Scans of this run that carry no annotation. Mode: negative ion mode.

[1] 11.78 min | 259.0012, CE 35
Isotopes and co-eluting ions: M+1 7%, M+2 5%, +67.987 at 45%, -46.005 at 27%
strong (>30%): 61.9879 154.9923 174.9982
medium (5-30%): 102.9485 113.9085 118.9659 146.9605 174.9565 195.0042

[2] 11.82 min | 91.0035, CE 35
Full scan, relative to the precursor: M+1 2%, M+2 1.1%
strong (>30%): 52.1046 52.7890 57.0869 63.1712 63.8240 65.3455 79.0672 83.7406

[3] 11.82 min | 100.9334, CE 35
strong (>30%): 50.5369 51.2998 53.0823 55.5610 62.3155 63.7324 65.7526 68.1325 69.3502 82.2975 86.4263

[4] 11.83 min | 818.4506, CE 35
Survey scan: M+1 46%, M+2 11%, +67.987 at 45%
strong (>30%): 253.2172 255.2327 536.2302 818.4506
medium (5-30%): 78.9588 140.0112 160.9767 164.9270 196.0378 223.9640 279.9899 298.0009 355.1804 373.1459 375.1613 383.1750 385.1912 534.2145
weak (<5%): 282.8855 391.7488 398.2209 499.2758

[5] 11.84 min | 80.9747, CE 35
strong (>30%): 55.4674 57.4726 58.6197 59.3881 69.6584 75.6412

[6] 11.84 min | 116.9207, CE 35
strong (>30%): 99.9255
medium (5-30%): 100.9255
weak (<5%): 59.9948 73.0290

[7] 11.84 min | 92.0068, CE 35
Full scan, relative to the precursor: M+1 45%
strong (>30%): 50.1211 53.4745 54.5383 55.5653 66.5638 68.1147 68.3916 73.3258 76.0565 80.0086 81.6937 82.4877

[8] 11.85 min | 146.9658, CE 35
strong (>30%): 61.9881

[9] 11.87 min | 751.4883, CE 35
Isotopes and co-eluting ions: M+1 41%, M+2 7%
strong (>30%): 253.2172 255.2330 688.4915
medium (5-30%): 61.9881
weak (<5%): 140.0112 196.0379 233.7537 254.2214 452.2786 617.2243 671.0394

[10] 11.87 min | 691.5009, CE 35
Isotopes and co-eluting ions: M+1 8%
strong (>30%): 225.1857 253.2171 254.2207 255.2354 256.2375 691.5092
medium (5-30%): 78.9587 140.0114 152.9956 196.0377 227.2017 228.2047 255.2216 257.2395 391.2255 645.4502
weak (<5%): 107.0471 144.1055 258.2430 283.2647 284.2674 622.9103

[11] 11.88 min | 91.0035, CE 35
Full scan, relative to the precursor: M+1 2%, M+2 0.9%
strong (>30%): 53.1885 54.3574 70.4818 71.8119 76.6127 86.1277

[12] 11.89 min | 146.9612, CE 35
strong (>30%): 61.9881

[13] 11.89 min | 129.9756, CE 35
strong (>30%): 61.9881

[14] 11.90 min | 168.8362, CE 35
strong (>30%): 168.8360
medium (5-30%): 51.0504 57.0197 63.0082 86.0372 90.8843 91.1056 161.1044

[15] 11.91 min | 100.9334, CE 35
strong (>30%): 53.1125 59.3441 63.1738 72.4815 73.2321 74.5554 75.3557 75.8745 77.2347 85.5357 88.2029 93.2463

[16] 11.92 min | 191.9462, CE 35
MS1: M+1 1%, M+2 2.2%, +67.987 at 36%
strong (>30%): 61.9881
medium (5-30%): 163.9512
weak (<5%): 57.0350 59.0063

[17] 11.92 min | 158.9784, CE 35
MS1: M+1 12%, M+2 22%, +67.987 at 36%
strong (>30%): 102.9885 130.9833
medium (5-30%): 68.9954 70.9985 86.9935 112.9852
weak (<5%): 50.9046 58.9275 76.0569 79.9359 124.8368

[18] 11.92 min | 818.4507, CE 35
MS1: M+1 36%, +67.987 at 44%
strong (>30%): 253.2172 255.2331 383.1750 536.2305 818.4503
medium (5-30%): 78.9586 140.0113 164.9270 196.0380 223.9647 279.9905 298.0007 355.1799 373.1456 375.1623 385.1916 534.2166
weak (<5%): 254.2207 269.0576 281.2305 298.3401 353.1649

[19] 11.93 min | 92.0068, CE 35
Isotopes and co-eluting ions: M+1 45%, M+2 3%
strong (>30%): 51.4280 55.1074 88.8499

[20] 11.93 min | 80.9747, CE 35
strong (>30%): 55.5352 57.4966 57.9891 60.5121 64.4860

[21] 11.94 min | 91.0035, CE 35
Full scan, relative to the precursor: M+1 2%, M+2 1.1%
strong (>30%): 51.0165 52.5453 53.3184 53.8095 61.1174 61.1196 72.4733 72.5078 72.7912

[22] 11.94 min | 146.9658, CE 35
strong (>30%): 61.9881

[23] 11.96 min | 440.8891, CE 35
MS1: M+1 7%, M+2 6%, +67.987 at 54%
strong (>30%): 146.9609 174.9559 304.9140
medium (5-30%): 311.1685
weak (<5%): 199.0297 223.1117 266.9869 316.9836

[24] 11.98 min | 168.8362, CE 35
strong (>30%): 168.8360
medium (5-30%): 80.9155 90.0619 145.1512

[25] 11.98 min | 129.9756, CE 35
strong (>30%): 61.9881

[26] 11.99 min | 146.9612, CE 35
strong (>30%): 61.9881

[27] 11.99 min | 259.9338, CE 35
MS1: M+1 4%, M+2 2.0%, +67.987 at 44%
strong (>30%): 61.9881 191.9461
medium (5-30%): 100.9332 146.9607 163.9511
weak (<5%): 105.9543 149.1776 221.8421

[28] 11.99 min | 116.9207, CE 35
strong (>30%): 99.9256
weak (<5%): 73.0292 100.9256

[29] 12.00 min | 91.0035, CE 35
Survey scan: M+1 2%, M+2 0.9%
strong (>30%): 50.8646 52.1818 57.4681

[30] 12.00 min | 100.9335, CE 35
strong (>30%): 54.2106 58.3439 59.5921 68.9426 73.0992 74.4335 83.6625

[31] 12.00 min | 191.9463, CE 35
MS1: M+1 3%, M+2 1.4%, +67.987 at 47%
strong (>30%): 61.9881
medium (5-30%): 163.9508
weak (<5%): 65.8859 104.0274

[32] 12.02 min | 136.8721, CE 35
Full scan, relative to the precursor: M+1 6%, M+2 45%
strong (>30%): 60.5358 62.9665 71.2994 93.0343 93.0455 105.7042

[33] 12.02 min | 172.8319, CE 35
strong (>30%): 172.8304
medium (5-30%): 104.9535 110.8778 128.8776

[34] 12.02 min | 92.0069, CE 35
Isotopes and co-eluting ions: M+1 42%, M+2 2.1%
strong (>30%): 54.0710 57.2370 58.0022 59.8755 60.0349 64.2944 66.1263 68.7760 77.8311

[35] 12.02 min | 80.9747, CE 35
strong (>30%): 50.3936 53.6168 54.6637 54.8131 57.2304 59.3455

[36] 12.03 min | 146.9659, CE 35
strong (>30%): 61.9881

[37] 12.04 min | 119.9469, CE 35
strong (>30%): 61.9881
weak (<5%): 79.9171 111.0843

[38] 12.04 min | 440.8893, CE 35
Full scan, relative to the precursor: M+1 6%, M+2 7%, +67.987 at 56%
strong (>30%): 146.9608 174.9558 304.9139
medium (5-30%): 311.1685
weak (<5%): 65.0926 110.0043 182.8269 186.9841 193.8736 247.8888 262.0970 267.2787

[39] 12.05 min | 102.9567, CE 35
strong (>30%): 63.4572 70.5738 72.6318 97.0983

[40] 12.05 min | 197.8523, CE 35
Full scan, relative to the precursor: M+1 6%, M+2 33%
strong (>30%): 61.9881
weak (<5%): 112.9850 129.9752

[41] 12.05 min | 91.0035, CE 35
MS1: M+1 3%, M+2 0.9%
strong (>30%): 50.9008 53.4587 73.1442 76.8390 77.1287

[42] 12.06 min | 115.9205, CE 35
strong (>30%): 99.9255 115.9204
weak (<5%): 66.9314 97.9747

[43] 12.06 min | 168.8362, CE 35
strong (>30%): 168.8359
medium (5-30%): 51.0355 75.0226 83.0754 92.0694 114.9155

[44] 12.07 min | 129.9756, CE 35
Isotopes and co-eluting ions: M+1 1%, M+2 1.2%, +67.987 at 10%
strong (>30%): 61.9881

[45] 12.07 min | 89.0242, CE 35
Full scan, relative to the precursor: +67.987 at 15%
strong (>30%): 89.0241
medium (5-30%): 53.3837 69.2230 79.3962 80.1235

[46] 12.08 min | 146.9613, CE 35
strong (>30%): 61.9881

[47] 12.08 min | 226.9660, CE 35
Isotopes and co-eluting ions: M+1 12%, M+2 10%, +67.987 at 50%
strong (>30%): 92.9956 102.9885 130.9833 158.9781
medium (5-30%): 54.9680 70.9985 80.1089 86.9934 142.9922 162.9982

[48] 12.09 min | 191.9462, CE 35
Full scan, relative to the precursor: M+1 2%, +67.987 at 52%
strong (>30%): 61.9881
medium (5-30%): 163.9511
weak (<5%): 59.8741 68.9845 75.5968 82.6461 88.3199 142.6891 173.5560

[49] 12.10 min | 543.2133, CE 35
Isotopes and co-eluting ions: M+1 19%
strong (>30%): 152.9955 543.2120
medium (5-30%): 61.9880 78.9588 191.9462 253.2177 407.2217
weak (<5%): 83.0685 120.8994 171.0065 174.9559 208.9365 214.9512 233.8212 294.8636 389.2110

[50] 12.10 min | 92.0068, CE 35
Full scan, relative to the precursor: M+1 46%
strong (>30%): 52.8227 54.4168 54.4461 60.4550 60.5287 61.9700 66.2976 72.6119

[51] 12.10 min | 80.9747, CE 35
strong (>30%): 53.3305 59.5689 62.8808 63.9615 65.0123 68.6748 71.4046 75.2479

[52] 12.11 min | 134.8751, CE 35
strong (>30%): 73.9437 89.0241 93.0290 113.8466

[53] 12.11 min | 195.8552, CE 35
strong (>30%): 61.9881
medium (5-30%): 61.0889 110.9754 130.9923 138.1693 180.8866

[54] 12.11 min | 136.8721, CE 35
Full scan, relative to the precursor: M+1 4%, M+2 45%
strong (>30%): 50.0076 64.0013 75.9730 82.0572 93.0341 93.0453 117.9300 129.9297

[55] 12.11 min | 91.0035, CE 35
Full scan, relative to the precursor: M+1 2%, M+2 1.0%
strong (>30%): 52.6909 67.4388 68.0858 72.8398 76.1122

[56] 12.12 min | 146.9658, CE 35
strong (>30%): 61.9881

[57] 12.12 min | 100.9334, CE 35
strong (>30%): 55.9280 56.5315 58.6260 80.0040

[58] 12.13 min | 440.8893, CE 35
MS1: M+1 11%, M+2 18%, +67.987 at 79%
strong (>30%): 146.9608 174.9559 304.9140
medium (5-30%): 61.9880 311.1688
weak (<5%): 50.9455 57.0182 57.9116 107.8958 155.0346 285.1275 305.9161 318.2318

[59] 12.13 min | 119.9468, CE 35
strong (>30%): 61.9881
weak (<5%): 51.1034 53.6578 55.6105 56.1818 56.6491 60.9793 71.0896 110.3214

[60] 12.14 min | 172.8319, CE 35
strong (>30%): 104.9536 172.8305
medium (5-30%): 105.1239 117.0545 128.8778 152.8848 162.1432

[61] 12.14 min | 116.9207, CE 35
strong (>30%): 99.9255
medium (5-30%): 73.0292 100.9256
weak (<5%): 57.9703

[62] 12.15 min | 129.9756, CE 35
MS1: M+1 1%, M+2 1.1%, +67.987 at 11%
strong (>30%): 61.9881

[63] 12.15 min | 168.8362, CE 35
strong (>30%): 168.8359
medium (5-30%): 62.3990 76.3562 87.1403 98.6927 103.6073 133.3693 139.1352

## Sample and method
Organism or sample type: Vibrio cholerae
Acquired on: Thermo Fusion Orbitrap
Strain: N16961 background
Method: rp neg
Material: bacterial cells
Sample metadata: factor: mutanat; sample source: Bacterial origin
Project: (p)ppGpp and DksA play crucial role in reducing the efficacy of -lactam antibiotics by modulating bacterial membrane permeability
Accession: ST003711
